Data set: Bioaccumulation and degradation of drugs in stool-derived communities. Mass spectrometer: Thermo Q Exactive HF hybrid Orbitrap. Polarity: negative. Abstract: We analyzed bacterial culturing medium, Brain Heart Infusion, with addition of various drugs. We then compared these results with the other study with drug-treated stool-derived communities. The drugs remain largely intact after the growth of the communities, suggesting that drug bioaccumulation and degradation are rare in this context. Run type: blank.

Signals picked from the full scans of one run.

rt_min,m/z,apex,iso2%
1.44,185.0815,3.6e4,-
1.44,397.0131,3.4e4,-
1.44,206.9883,3.4e4,-
1.44,381.0359,3.2e4,-
1.44,233.0241,3.0e4,-
1.44,102.9311,2.3e4,-
1.44,369.0356,7.1e4,-
1.44,222.9834,5.5e4,-
1.44,111.0080,4.8e4,-
1.44,379.0400,4.5e4,-
1.44,168.9914,3.5e4,-
1.44,219.0448,3.3e4,-
1.44,212.9157,3.1e4,-
1.44,399.0461,2.9e4,-
1.44,431.0335,2.9e4,-
1.44,423.0296,2.9e4,-
1.44,142.9919,2.8e4,-
1.44,377.0068,2.8e4,-
1.45,286.9963,5.4e4,-
1.45,223.9084,4.5e4,-
1.45,238.9131,4.2e4,-
1.45,299.0325,4.0e4,-
1.45,183.0070,3.6e4,-
1.45,77.0035,3.2e4,-
1.45,215.0561,3.2e4,-
1.45,120.0559,2.6e4,-
1.45,198.9539,2.1e4,-
1.45,315.0277,8.4e4,-
1.45,431.0160,4.5e4,-
1.45,191.9280,4.3e4,-
1.45,231.0069,4.0e4,-
1.45,121.0399,2.8e4,-
1.46,339.2001,1.1e5,-
1.46,276.9921,6.1e4,-
1.46,177.9027,5.2e4,-
1.46,336.9932,4.3e4,-
1.46,433.0485,3.7e4,-
1.46,325.0113,3.6e4,-
1.46,121.0099,3.1e4,-
1.46,242.9070,2.9e4,-
1.46,331.0028,2.8e4,-
1.46,295.0207,4.3e4,-
1.46,356.9998,3.8e4,-
1.47,255.0072,3.6e4,-
1.47,224.9990,7.2e4,-
1.47,91.0193,7.1e4,-
1.47,119.0243,2.9e4,-
1.47,349.0492,2.9e4,-
1.47,83.0242,2.3e4,-
1.48,326.1877,4.1e4,-
1.48,399.0098,4.0e4,-
1.48,467.0342,3.2e4,-
1.48,162.9980,3.0e4,-
1.48,217.0715,2.8e4,-
1.48,166.9956,2.8e4,-
1.48,137.0237,9.2e4,-
1.48,185.0026,3.7e4,-
1.48,359.0164,3.6e4,-
1.48,449.0435,3.2e4,-
1.49,325.1845,2.0e5,-
1.49,135.0056,5.1e4,-
1.49,367.0400,4.9e4,-
1.49,307.0199,4.8e4,-
1.49,395.0346,4.8e4,-
1.49,319.0212,4.8e4,-
1.49,269.0420,4.7e4,-
1.49,203.0134,4.4e4,-
1.49,120.9899,4.4e4,-
1.49,401.0422,4.2e4,-
1.49,367.0212,4.2e4,-
1.49,399.0274,4.0e4,-
1.49,357.0184,3.7e4,-
1.49,297.0173,3.6e4,-
1.49,199.0020,3.6e4,-
1.49,353.0055,3.5e4,-
1.49,461.0438,3.5e4,-
1.49,140.9962,3.4e4,-
1.49,409.0140,3.3e4,-
1.49,161.0024,3.3e4,-
1.49,164.9964,3.2e4,-
1.49,447.0467,3.2e4,-
1.49,411.0288,3.1e4,-
1.49,363.0093,3.1e4,-
1.49,192.9325,2.9e4,-
1.49,387.8425,2.8e4,-
1.49,155.8735,2.7e4,-
1.49,375.0097,2.5e4,-
1.50,311.1689,2.3e5,-
1.50,221.0817,5.1e4,-
1.50,170.9437,4.8e4,-
1.50,343.0212,4.4e4,-
1.50,145.0075,4.2e4,-
1.50,283.0018,3.6e4,-
1.50,192.9925,3.5e4,-
1.50,233.0242,3.5e4,-
1.50,341.0251,3.0e4,-
1.50,61.9963,2.4e4,-
1.50,317.0430,5.7e4,-
1.50,263.0142,4.9e4,-
1.50,269.0224,4.7e4,-
1.50,361.0122,4.7e4,-
1.50,299.0773,4.0e4,-
1.50,377.0243,3.9e4,-
1.50,349.0301,3.6e4,-
1.50,69.0053,3.5e4,-
1.50,355.0034,3.4e4,-
1.50,110.0239,3.3e4,-
1.50,365.0071,3.3e4,-
1.50,225.0152,3.2e4,-
1.50,316.8746,3.1e4,-
1.50,465.0377,3.0e4,-
1.51,297.1532,8.3e4,-
1.51,173.0814,5.0e4,-
1.51,317.0233,4.8e4,-
1.51,367.0035,4.6e4,-
1.51,403.0215,4.3e4,-
1.51,206.9883,4.0e4,-
1.51,425.0254,3.9e4,-
1.51,459.0473,3.4e4,-
1.51,242.9897,3.2e4,-
1.51,449.0249,3.2e4,-
1.51,212.9105,2.9e4,-
1.51,199.8864,2.2e4,-
1.52,306.2192,5.0e4,-
1.52,112.0032,3.7e4,-
1.52,293.0248,3.6e4,-
1.52,609.5581,3.5e4,-
1.52,429.0198,3.3e4,-
1.52,219.8452,3.1e4,-
1.52,299.0325,3.0e4,-
1.52,324.9930,3.0e4,-
1.52,173.0225,6.4e4,-
1.52,217.0128,5.3e4,-
1.52,345.0377,4.7e4,-
1.52,301.0483,4.5e4,-
1.52,102.0188,3.6e4,-
1.52,325.0306,3.6e4,-
1.52,401.0059,3.3e4,-
1.52,331.0027,2.7e4,-
1.53,207.0084,7.9e4,-
1.53,204.9927,7.8e4,-
1.53,337.0125,6.7e4,-
1.53,235.0200,5.7e4,-
1.53,285.0002,5.4e4,-
1.53,325.0113,5.4e4,-
1.53,401.0252,5.4e4,-
1.53,244.9856,5.2e4,-
1.53,189.0175,5.2e4,-
1.53,279.0083,4.8e4,-
1.53,218.9884,4.6e4,-
1.53,305.0056,4.4e4,-
1.53,281.0051,4.4e4,-
1.53,249.0190,4.4e4,-
1.53,361.0317,4.3e4,-
1.53,435.0280,4.2e4,-
1.53,151.0006,4.0e4,-
1.53,447.0279,4.0e4,-
1.53,124.9542,3.9e4,-
1.53,391.0228,3.9e4,-
1.53,315.0094,3.8e4,-
1.53,433.0316,3.7e4,-
1.53,128.0093,3.7e4,-
1.53,393.0189,3.7e4,-
1.53,411.0462,3.6e4,-
1.53,409.0503,3.6e4,-
1.53,181.0114,3.5e4,-
1.53,178.9930,3.4e4,-
1.53,469.0307,3.3e4,-
1.53,368.9995,3.3e4,-
1.53,397.0136,3.3e4,-
1.53,333.0548,3.2e4,-
1.53,495.0291,2.5e4,-
1.53,305.2158,2.4e5,-
1.53,331.0227,1.0e5,-
1.53,182.0065,4.7e4,-
1.53,413.0254,4.7e4,-
1.53,345.0181,4.6e4,-
1.53,265.0307,4.1e4,-
1.53,252.9941,4.1e4,-
1.53,377.0441,4.0e4,-
1.53,383.0345,4.0e4,-
1.53,327.0268,3.6e4,-
1.53,359.0338,3.5e4,-
1.53,357.0373,3.2e4,-
1.53,164.0348,3.1e4,-
1.53,189.0764,2.9e4,-
1.54,319.2314,1.1e5,-
1.54,195.0296,3.1e4,-
1.54,235.9085,3.0e4,-
1.54,298.9430,2.3e4,-
1.54,389.0060,3.6e4,-
1.54,329.0058,3.5e4,-
1.54,143.0706,3.4e4,-
1.54,378.8099,2.9e4,-
1.55,165.0188,1.5e5,-
1.55,113.0052,1.4e5,-
1.55,237.0355,7.8e4,-
1.55,251.0592,2.8e4,-
1.55,150.0013,2.8e4,-
1.55,465.0379,2.3e4,-
1.56,205.0290,9.6e4,-
1.56,157.0110,4.9e4,-
1.56,297.0368,4.7e4,-
1.56,313.0117,4.5e4,-
1.56,393.0389,2.5e4,-
1.57,137.0236,7.8e4,-
1.57,183.0070,3.5e4,-
1.57,415.0413,2.8e4,-
1.57,112.9895,7.6e4,-
1.57,142.9954,5.8e4,-
1.57,187.0384,3.6e4,-
1.57,463.0228,3.3e4,-
1.57,409.0312,3.1e4,-
1.57,167.0155,3.0e4,-
1.57,194.0819,2.8e4,-
1.57,260.9164,2.7e4,-
1.57,98.9383,2.7e4,-
1.57,391.0395,2.7e4,-
1.57,527.0351,2.4e4,-
1.57,169.0865,2.1e4,-
1.58,241.9107,3.9e4,-
1.58,445.0317,3.9e4,-
1.58,459.0476,3.8e4,-
1.58,190.8817,4.6e4,-
1.58,443.0356,2.8e4,-
1.58,185.0815,2.4e4,-
1.59,200.9496,4.1e4,-
1.59,242.9072,2.9e4,-
1.59,198.9539,2.5e4,-
1.59,152.0347,2.3e4,-
1.59,164.9964,3.4e4,-
1.59,164.0348,3.2e4,-
1.60,98.9060,3.3e4,-
1.60,391.0230,3.1e4,-
1.60,108.0447,3.1e4,-
1.60,233.0241,2.8e4,-
1.60,242.9897,2.8e4,-
1.60,185.0066,2.7e4,-
1.60,139.0005,2.6e4,-
1.60,465.0191,2.4e4,-
1.60,146.0246,2.1e4,-
1.60,399.0465,3.0e4,-
1.60,441.0566,2.9e4,-
1.60,254.9765,2.8e4,-
1.60,379.0224,2.7e4,-
1.60,411.0290,2.6e4,-
1.60,391.0018,2.6e4,-
1.61,153.0299,4.6e4,-
1.61,164.0159,4.6e4,-
1.61,347.0162,4.4e4,-
1.61,387.0102,4.1e4,-
1.61,425.0254,3.5e4,-
1.61,187.0020,3.4e4,-
1.61,431.0339,3.4e4,-
1.61,292.8964,3.0e4,-
1.61,234.1579,2.8e4,-
1.61,451.0220,2.2e4,-
1.61,141.0161,8.8e4,-
1.61,375.0280,4.1e4,-
1.61,285.0369,4.1e4,-
1.61,229.1556,3.8e4,-
1.61,349.0495,3.6e4,-
1.61,397.0133,3.5e4,-
1.61,248.9992,3.4e4,-
1.61,437.0241,3.4e4,-
1.61,295.0411,3.3e4,-
1.61,389.0261,3.2e4,-
1.61,309.0196,3.1e4,-
1.61,293.0062,3.0e4,-
1.61,109.0287,2.9e4,-
1.61,409.0138,2.8e4,-
1.61,263.0349,2.7e4,-
1.61,169.0112,2.7e4,-
1.61,301.0484,2.7e4,-
1.61,381.0358,2.3e4,-
1.62,216.8767,8.4e4,-
1.62,209.0850,4.7e4,-
1.62,326.8299,3.7e4,-
1.62,451.0398,3.4e4,-
1.62,467.0344,2.8e4,-
1.63,106.0402,4.1e4,-
1.63,192.9325,4.0e4,-
1.63,199.0021,3.5e4,-
1.63,155.8736,3.1e4,-
1.63,162.0165,3.1e4,-
1.63,327.0101,2.9e4,-
1.63,185.0814,2.8e4,-
1.63,140.9853,2.6e5,-
1.64,163.9282,7.4e4,-
1.64,190.9768,6.8e4,-
1.64,183.0069,3.2e4,-
1.64,192.9925,2.9e4,-
1.64,113.0068,2.4e5,-
1.64,91.0186,8.4e4,-
1.64,137.0236,8.3e4,-
1.64,112.9894,8.0e4,-
1.64,109.0099,4.7e4,-
1.64,61.9962,3.5e4,-
1.64,196.9208,3.0e4,-
1.64,320.9995,2.7e4,-
1.65,94.9798,6.8e4,-
1.65,122.0324,3.6e4,-
1.65,136.0397,3.6e4,-
1.65,333.0375,3.2e4,-
1.65,231.0872,2.7e4,-
1.65,112.9622,2.5e5,-
1.65,168.8865,3.5e4,-
1.65,336.9932,2.8e4,-
1.65,289.0284,2.6e4,-
1.65,71.0129,2.5e4,-
1.66,90.9866,8.3e4,-
1.66,190.8801,6.1e4,-
1.66,307.0198,3.6e4,-
1.66,140.9962,2.8e4,-
1.66,118.0403,2.5e4,-
1.66,134.0135,4.3e4,-
1.66,433.0129,3.2e4,-
1.66,199.0221,2.9e4,-
1.66,114.9332,2.7e4,-
1.66,297.0185,2.6e4,-
1.66,272.9997,2.5e4,-
1.66,326.1878,2.5e4,-
1.67,145.9410,9.0e4,-
1.67,243.0623,3.6e4,-
1.67,316.8745,3.1e4,-
1.67,98.9549,3.0e4,-
1.67,419.0163,2.8e4,-
1.67,206.9882,2.6e4,-
1.67,293.0248,2.6e4,-
1.67,119.0243,2.5e4,-
1.67,214.8797,2.2e5,-
1.67,265.8774,1.0e5,-
1.67,349.8673,7.7e4,-
1.67,241.8990,4.4e4,-
1.67,150.0012,3.7e4,-
1.67,357.0554,3.1e4,-
1.67,185.0064,2.5e4,-
1.68,137.0236,6.5e4,-
1.68,267.8744,3.6e4,-
1.68,449.0439,2.9e4,-
1.68,495.0289,2.9e4,-
1.68,169.0865,2.8e4,-
1.68,218.9884,2.7e4,-
1.68,135.0305,2.6e4,-
1.68,171.1022,2.5e4,-
1.68,443.0355,2.4e4,-
1.68,178.9037,2.2e4,-
1.68,189.0401,9.2e4,-
1.68,103.9194,4.8e4,-
1.68,365.0076,2.8e4,-
1.68,339.0269,2.8e4,-
1.68,389.0256,2.5e4,-
1.68,483.0283,2.2e4,-
1.68,94.9795,6.5e4,-
1.68,242.9071,4.6e4,-
1.68,315.0096,3.0e4,-
1.68,305.0053,3.0e4,-
1.68,231.0070,3.0e4,-
1.68,345.0182,2.9e4,-
1.68,321.8724,2.4e4,-
1.68,467.0344,2.2e4,-
1.69,155.8735,3.4e4,-
1.69,164.9964,2.9e4,-
1.69,292.2037,2.9e4,-
1.69,327.0103,2.7e4,-
1.69,166.0504,2.6e4,-
1.69,330.9580,2.4e4,-
1.69,397.0135,3.2e4,-
1.69,404.8462,3.0e4,-
1.70,337.8611,3.4e4,-
1.70,88.0079,2.9e4,-
1.70,123.9013,2.8e4,-
1.70,431.0159,3.5e4,-
1.70,357.0190,2.9e4,-
1.70,353.0053,2.8e4,-
1.70,411.0462,2.5e4,-
1.70,325.0119,2.5e4,-
1.71,252.9805,6.3e4,-
1.71,238.9126,5.3e4,-
1.71,454.8290,4.0e4,-
1.71,307.8561,3.5e4,-
1.71,256.9205,2.9e4,-
1.71,119.0162,2.5e4,-
1.71,148.9182,5.1e4,-
1.71,162.0165,2.6e4,-
1.72,338.8405,3.8e4,-
1.72,482.7895,3.7e4,-
1.72,403.8316,3.6e4,-
1.72,107.0121,2.9e4,-
1.72,289.0286,2.9e4,-
1.72,210.8838,2.8e4,-
1.72,363.8758,2.8e4,-
1.72,126.0189,2.7e4,-
1.72,254.9762,2.5e4,-
1.72,334.8635,4.0e4,-
1.72,246.9554,3.5e4,-
1.72,152.0347,2.7e4,-
1.73,190.9743,5.7e4,-
1.73,142.9782,5.5e4,-
1.73,429.0200,3.2e4,-
